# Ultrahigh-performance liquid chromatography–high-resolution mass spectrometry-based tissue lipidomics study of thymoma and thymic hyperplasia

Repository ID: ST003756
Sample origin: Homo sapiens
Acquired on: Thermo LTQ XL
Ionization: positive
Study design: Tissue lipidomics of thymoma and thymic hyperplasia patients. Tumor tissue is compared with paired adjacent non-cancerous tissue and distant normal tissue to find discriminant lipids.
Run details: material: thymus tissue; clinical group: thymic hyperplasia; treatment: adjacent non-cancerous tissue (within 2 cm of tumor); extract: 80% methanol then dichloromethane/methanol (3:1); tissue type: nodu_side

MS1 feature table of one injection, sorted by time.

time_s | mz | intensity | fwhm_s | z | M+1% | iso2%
48 | 692.469 | 1.2e4 | 5 | - | - | -
48 | 405.261 | 1.1e4 | 6 | - | - | -
48 | 736.495 | 1.0e4 | 7 | - | - | -
48 | 232.174 | 1.0e4 | 6 | - | - | -
48 | 406.138 | 1.0e4 | 5 | - | - | -
48 | 314.269 | 7.8e3 | 16 | - | - | -
48 | 678.476 | 7.0e3 | 5 | - | - | -
48 | 868.575 | 6.7e3 | 8 | - | - | -
48 | 398.362 | 6.5e3 | 9 | - | - | -
48 | 604.417 | 6.2e3 | 9 | - | - | -
48 | 383.280 | 6.1e3 | 7 | - | - | -
48 | 465.317 | 5.8e3 | 5 | - | - | -
48 | 376.246 | 5.1e3 | 8 | - | - | -
48 | 372.347 | 5.1e3 | 6 | - | - | -
48 | 722.503 | 4.7e3 | 4 | - | - | -
48 | 361.235 | 3.9e3 | 5 | - | - | -
49 | 418.389 | 4.4e4 | 5 | 1 | 18 | -
49 | 562.319 | 1.1e4 | 5 | 1 | 41 | -
49 | 534.283 | 1.0e4 | 8 | - | - | -
49 | 357.261 | 1.0e4 | 5 | - | - | -
49 | 172.116 | 1.0e4 | 5 | - | - | -
49 | 634.451 | 9.8e3 | 5 | - | - | -
49 | 648.443 | 8.7e3 | 9 | - | - | -
49 | 590.349 | 8.0e3 | 6 | - | - | -
49 | 442.315 | 7.9e3 | 5 | - | - | -
49 | 544.338 | 7.6e3 | 6 | - | - | -
49 | 329.209 | 7.5e3 | 5 | - | - | -
49 | 276.233 | 7.3e3 | 13 | - | - | -
49 | 486.341 | 4.7e3 | 4 | - | - | -
49 | 416.355 | 4.0e3 | 5 | - | - | -
50 | 228.269 | 2.9e4 | 5 | - | - | -
50 | 284.332 | 2.6e4 | 7 | - | - | -
50 | 478.292 | 2.5e4 | 6 | 1 | 23 | -
50 | 292.285 | 2.5e4 | 8 | - | - | -
50 | 444.403 | 1.7e4 | 6 | 1 | 27 | -
50 | 313.235 | 1.5e4 | 5 | - | - | -
50 | 590.425 | 1.0e4 | 6 | - | - | -
50 | 546.399 | 8.1e3 | 5 | - | - | -
50 | 388.394 | 7.8e3 | 8 | - | - | -
50 | 398.232 | 7.5e3 | 7 | - | - | -
50 | 966.275 | 5.9e3 | 10 | - | - | -
50 | 438.341 | 4.8e3 | 7 | - | - | -
50 | 570.420 | 4.6e3 | 7 | - | - | -
50 | 350.305 | 4.5e3 | 11 | - | - | -
50 | 659.481 | 3.9e3 | 5 | - | - | -
50 | 241.571 | 3.6e3 | 9 | - | - | -
50 | 161.071 | 3.4e3 | 9 | - | - | -
51 | 287.222 | 2.3e4 | 6 | - | - | -
51 | 298.347 | 2.1e4 | 9 | - | - | -
51 | 304.249 | 1.6e4 | 8 | - | - | -
51 | 631.609 | 1.1e4 | 7 | 1 | 38 | -
51 | 332.280 | 8.8e3 | 6 | - | - | -
51 | 502.372 | 6.9e3 | 9 | - | - | -
51 | 732.546 | 5.6e3 | 6 | - | - | -
51 | 485.466 | 5.5e3 | 12 | - | - | -
51 | 429.389 | 5.3e3 | 11 | - | - | -
51 | 384.324 | 5.1e3 | 31 | - | - | -
51 | 353.121 | 4.6e3 | 5 | - | - | -
51 | 311.295 | 4.4e3 | 4 | - | - | -
51 | 246.222 | 4.4e3 | 5 | - | - | -
51 | 394.316 | 4.0e3 | 5 | - | - | -
51 | 526.394 | 3.9e3 | 8 | - | - | -
52 | 644.492 | 1.3e4 | 7 | - | - | -
52 | 688.519 | 8.3e3 | 6 | - | - | -
52 | 366.322 | 8.3e3 | 11 | - | - | -
52 | 567.385 | 7.4e3 | 6 | - | - | -
52 | 523.860 | 7.3e3 | 6 | - | - | -
52 | 514.847 | 5.7e3 | 7 | - | - | -
52 | 252.233 | 4.6e3 | 6 | - | - | -
53 | 463.130 | 2.9e4 | 5 | 1 | 23 | 19
53 | 556.441 | 2.8e4 | 6 | 1 | 20 | -
53 | 600.467 | 1.4e4 | 8 | 1 | 35 | -
53 | 508.187 | 1.4e4 | 6 | 1 | 29 | -
53 | 322.296 | 1.3e4 | 6 | - | - | -
53 | 726.564 | 1.1e4 | 4 | - | - | -
53 | 350.290 | 1.0e4 | 7 | - | - | -
53 | 531.273 | 9.7e3 | 9 | 1 | 42 | -
53 | 415.389 | 9.1e3 | 8 | - | - | -
53 | 545.372 | 8.9e3 | 6 | 2 | 65 | -
53 | 296.332 | 7.3e3 | 9 | - | - | -
53 | 371.363 | 7.3e3 | 7 | - | - | -
53 | 437.344 | 6.9e3 | 11 | - | - | -
53 | 492.832 | 6.7e3 | 7 | - | - | -
53 | 370.295 | 5.2e3 | 10 | - | - | -
53 | 360.362 | 4.4e3 | 9 | - | - | -
53 | 904.930 | 3.6e3 | 7 | - | - | -
54 | 625.623 | 4.7e4 | 6 | 1 | 29 | -
54 | 336.326 | 3.9e4 | 7 | 1 | 11 | 9
54 | 399.394 | 3.0e4 | 6 | - | - | -
54 | 808.553 | 1.5e4 | 9 | 1 | 36 | -
54 | 852.580 | 1.5e4 | 6 | 1 | 37 | -
54 | 654.331 | 1.4e4 | 5 | 1 | 28 | -
54 | 614.483 | 1.2e4 | 7 | 1 | 33 | -
54 | 501.346 | 1.1e4 | 8 | 2 | 44 | -
54 | 896.606 | 1.0e4 | 9 | - | - | -
54 | 674.462 | 9.4e3 | 5 | 1 | 58 | -
54 | 479.332 | 9.4e3 | 6 | 2 | 53 | -
54 | 526.410 | 9.1e3 | 7 | - | - | -
54 | 452.384 | 5.0e3 | 10 | - | - | -
54 | 940.631 | 4.7e3 | 6 | - | - | -
54 | 236.113 | 4.4e3 | 43 | - | - | -
55 | 424.363 | 4.3e4 | 6 | 1 | 15 | -
55 | 468.389 | 3.4e4 | 6 | 1 | 30 | -
55 | 512.415 | 3.3e4 | 6 | 1 | 23 | -
55 | 278.248 | 3.1e4 | 7 | - | - | -
55 | 457.435 | 2.1e4 | 11 | 1 | 28 | -
55 | 764.526 | 1.4e4 | 10 | 1 | 48 | -
55 | 570.456 | 1.3e4 | 7 | - | - | -
55 | 200.149 | 1.0e4 | 14 | - | - | -
55 | 328.357 | 9.8e3 | 5 | - | - | -
55 | 583.413 | 7.7e3 | 9 | - | - | -
55 | 658.508 | 6.4e3 | 7 | - | - | -
55 | 767.687 | 5.6e3 | 8 | - | - | -
55 | 323.306 | 5.3e3 | 6 | - | - | -
55 | 228.233 | 5.2e3 | 6 | - | - | -
55 | 364.854 | 5.0e3 | 11 | - | - | -
55 | 221.060 | 4.9e3 | 21 | - | - | -
55 | 831.549 | 4.8e3 | 9 | - | - | -
55 | 443.421 | 4.6e3 | 11 | - | - | -
55 | 588.423 | 3.8e3 | 5 | - | - | -
55 | 516.425 | 3.6e3 | 12 | - | - | -
55 | 295.275 | 3.1e3 | 4 | - | - | -
56 | 496.339 | 4.5e4 | 7 | 1 | 22 | -
56 | 299.306 | 4.0e4 | 6 | 1 | 13 | -
56 | 522.355 | 2.6e4 | 5 | 1 | 54 | -
56 | 436.341 | 2.6e4 | 18 | - | - | -
56 | 720.502 | 1.6e4 | 10 | - | - | -
56 | 312.326 | 8.9e3 | 9 | - | - | -
56 | 764.539 | 5.7e3 | 7 | - | - | -
56 | 374.303 | 5.3e3 | 10 | - | - | -
56 | 328.285 | 4.6e3 | 10 | - | - | -
56 | 141.113 | 3.5e3 | 12 | - | - | -
57 | 526.430 | 1.7e4 | 8 | 1 | 32 | -
57 | 346.347 | 1.5e4 | 6 | - | - | -
57 | 480.307 | 1.4e4 | 6 | - | - | -
57 | 632.448 | 1.1e4 | 10 | - | - | -
57 | 676.475 | 1.0e4 | 11 | 1 | 61 | -
57 | 338.328 | 6.8e3 | 18 | - | - | -
57 | 443.395 | 4.9e3 | 15 | - | - | -
57 | 384.374 | 4.5e3 | 18 | - | - | -
57 | 339.335 | 4.2e3 | 15 | - | - | -
57 | 709.643 | 3.9e3 | 4 | - | - | -
57 | 287.074 | 3.2e3 | 11 | - | - | -
57 | 268.300 | 3.7e4 | 7 | 1 | 13 | -
57 | 116.143 | 3.4e4 | 25 | - | - | -
57 | 482.404 | 2.5e4 | 6 | - | - | -
57 | 254.248 | 1.9e4 | 8 | - | - | -
57 | 384.358 | 1.6e4 | 23 | - | - | -
57 | 324.363 | 1.2e4 | 12 | 1 | 28 | -
57 | 364.342 | 8.9e3 | 7 | - | - | -
57 | 429.396 | 8.4e3 | 15 | - | - | -
57 | 245.734 | 8.1e3 | 6 | - | - | -
57 | 370.404 | 8.1e3 | 6 | - | - | -
57 | 446.419 | 7.4e3 | 7 | - | - | -
57 | 463.377 | 6.8e3 | 6 | - | - | -
57 | 508.435 | 6.5e3 | 5 | - | - | -
57 | 319.284 | 5.3e3 | 6 | - | - | -
57 | 242.249 | 4.8e3 | 7 | - | - | -
57 | 320.316 | 4.0e3 | 6 | - | - | -
57 | 485.360 | 3.7e3 | 6 | - | - | -
58 | 490.458 | 4.3e4 | 5 | 1 | 14 | -
58 | 438.378 | 2.9e4 | 7 | 1 | 18 | -
58 | 384.336 | 1.6e4 | 11 | 1 | 24 | -
58 | 328.321 | 9.5e3 | 6 | - | - | -
58 | 122.125 | 6.9e3 | 40 | - | - | -
58 | 533.503 | 5.5e3 | 5 | - | - | -
58 | 275.259 | 5.3e3 | 7 | - | - | -
58 | 280.256 | 4.6e3 | 8 | - | - | -
58 | 663.780 | 4.5e3 | 8 | - | - | -
58 | 409.877 | 4.3e3 | 7 | - | - | -
58 | 660.480 | 4.2e3 | 17 | - | - | -
58 | 180.102 | 3.8e3 | 7 | - | - | -
58 | 860.896 | 3.7e3 | 6 | 3 | 112 | -
58 | 384.319 | 3.6e3 | 12 | - | - | -
58 | 125.071 | 3.0e3 | 10 | - | - | -
59 | 351.323 | 2.1e4 | 5 | - | - | -
59 | 284.295 | 1.9e4 | 7 | 1 | 14 | -
59 | 581.399 | 4.2e3 | 8 | - | - | -
59 | 650.438 | 3.7e3 | 5 | - | - | -
59 | 181.102 | 3.4e3 | 12 | - | - | -
59 | 707.806 | 3.4e3 | 8 | 3 | 91 | -
59 | 401.409 | 3.1e3 | 7 | - | - | -
60 | 394.352 | 3.4e4 | 6 | 1 | 16 | -
60 | 617.597 | 2.5e4 | 9 | 1 | 47 | -
60 | 364.216 | 1.3e4 | 8 | - | - | -
60 | 456.289 | 7.8e3 | 7 | - | - | -
60 | 384.364 | 6.6e3 | 13 | - | - | -
60 | 318.219 | 6.5e3 | 5 | - | - | -
60 | 200.150 | 6.2e3 | 11 | - | - | -
60 | 530.211 | 5.6e3 | 7 | - | - | -
60 | 263.237 | 5.3e3 | 7 | - | - | -
60 | 212.149 | 4.7e3 | 9 | - | - | -
60 | 384.370 | 4.6e3 | 18 | - | - | -
60 | 470.340 | 4.2e3 | 5 | - | - | -
60 | 760.576 | 3.6e3 | 4 | - | - | -
60 | 649.103 | 3.6e3 | 6 | 3 | 102 | -
60 | 678.457 | 3.5e3 | 5 | 3 | 126 | -
60 | 333.299 | 3.4e3 | 4 | - | - | -
61 | 554.175 | 4.3e4 | 6 | 1 | 26 | 15
61 | 350.327 | 2.4e4 | 6 | - | - | -
